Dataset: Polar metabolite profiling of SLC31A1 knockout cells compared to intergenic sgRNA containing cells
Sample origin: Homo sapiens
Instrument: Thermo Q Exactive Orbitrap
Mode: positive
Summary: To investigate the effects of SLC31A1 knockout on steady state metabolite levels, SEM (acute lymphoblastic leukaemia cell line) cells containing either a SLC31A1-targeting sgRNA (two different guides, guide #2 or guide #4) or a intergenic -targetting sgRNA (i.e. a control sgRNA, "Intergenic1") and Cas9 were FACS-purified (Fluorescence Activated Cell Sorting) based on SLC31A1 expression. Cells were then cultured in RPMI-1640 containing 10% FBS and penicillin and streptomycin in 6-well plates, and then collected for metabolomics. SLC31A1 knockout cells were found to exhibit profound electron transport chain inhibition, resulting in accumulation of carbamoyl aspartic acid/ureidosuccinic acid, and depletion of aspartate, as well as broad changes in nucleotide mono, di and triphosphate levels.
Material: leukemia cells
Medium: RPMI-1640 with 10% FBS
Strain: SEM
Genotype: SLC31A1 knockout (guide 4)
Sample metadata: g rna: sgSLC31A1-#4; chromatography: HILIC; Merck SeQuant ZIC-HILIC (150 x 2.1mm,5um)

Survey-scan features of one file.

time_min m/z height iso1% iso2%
10.93 618.448 5.1e5 - -
10.93 238.056 4.3e5 - -
10.93 400.087 2.7e5 - -
10.93 434.128 2.5e5 - -
10.93 462.124 2.5e5 - -
10.95 705.938 1.3e6 13 -
10.95 234.061 9.6e5 - -
10.95 344.097 4.4e5 - -
10.95 303.082 3.8e5 - -
10.95 317.097 3.6e5 - -
10.95 567.969 3.1e5 - -
10.95 347.108 2.8e5 - -
10.95 710.033 2.7e5 - -
10.95 323.108 2.7e5 - -
10.95 345.092 2.3e5 - -
10.97 617.696 8.5e5 - -
10.97 274.103 3.2e5 - -
10.99 570.998 1.2e6 31 -
10.99 203.055 6.7e5 - -
10.99 342.082 6.0e5 - -
10.99 314.088 4.9e5 - -
10.99 823.427 3.9e5 99 -
10.99 331.065 2.9e5 - -
11.01 318.093 1.7e6 16 -
11.01 706.511 7.6e5 - -
11.01 428.036 6.2e5 - -
11.01 618.573 5.2e5 - -
11.01 351.102 4.6e5 - -
11.01 243.134 2.2e5 - -
11.03 366.102 1.0e6 - -
11.03 192.050 7.6e5 - -
11.03 348.070 5.7e5 28 -
11.03 363.103 5.4e5 - -
11.05 617.947 2.0e6 - -
11.05 412.108 1.0e6 - -
11.05 188.176 9.3e5 - -
11.05 212.106 4.0e5 - -
11.05 377.071 3.6e5 - -
11.06 265.103 1.8e6 13 -
11.06 247.093 1.6e6 - -
11.06 212.085 4.6e5 - -
11.06 241.032 4.1e5 - -
11.06 113.023 3.6e5 - -
11.06 823.928 3.3e5 - -
11.06 241.154 3.1e5 - -
11.06 139.050 2.7e5 - -
11.08 618.323 8.9e5 - -
11.08 259.045 4.3e5 - -
11.08 460.108 2.7e5 - -
11.10 337.171 7.5e5 - -
11.10 173.044 7.1e5 - -
11.10 381.112 4.7e5 - -
11.10 417.063 3.3e5 - -
11.10 197.045 3.1e5 - -
11.10 271.043 2.3e5 - -
11.12 249.060 2.2e6 10 -
11.12 167.034 6.3e5 - -
11.12 337.124 3.7e5 - -
11.12 737.993 3.6e5 - -
11.12 317.048 2.8e5 - -
11.14 277.055 2.0e6 12 -
11.14 282.082 1.5e6 - -
11.14 295.065 1.5e6 - -
11.14 201.039 1.4e6 - -
11.14 231.050 1.3e6 - -
11.14 312.092 1.3e6 - -
11.14 155.034 9.4e5 - -
11.14 214.035 8.2e5 - -
11.14 213.039 8.1e5 - -
11.14 351.032 6.4e5 - -
11.14 231.061 6.3e5 - -
11.14 175.071 6.2e5 - -
11.14 125.023 4.0e5 - -
11.14 137.023 3.3e5 - -
11.14 282.061 2.9e5 - -
11.14 127.039 2.5e5 - -
11.14 428.081 2.3e5 - -
11.14 326.071 2.3e5 - -
11.16 274.056 1.9e6 12 -
11.16 160.060 1.7e6 - -
11.16 141.018 1.6e6 - -
11.16 405.009 1.3e6 - -
11.16 185.044 1.1e6 - -
11.16 360.092 6.4e5 - -
11.16 265.055 4.9e5 - -
11.16 416.081 3.8e5 - -
11.16 260.037 3.7e5 - -
11.16 153.018 3.7e5 - -
11.16 422.035 3.7e5 - -
11.16 195.029 3.5e5 - -
11.16 153.029 2.9e5 - -
11.16 433.108 2.8e5 - -
11.16 273.060 2.6e5 - -
11.16 518.134 2.3e5 - -
11.18 171.040 1.4e6 - -
11.18 305.048 7.2e5 - -
11.18 304.066 6.0e5 - -
11.18 584.088 5.9e5 - -
11.18 300.092 4.4e5 - -
11.18 402.102 4.1e5 - -
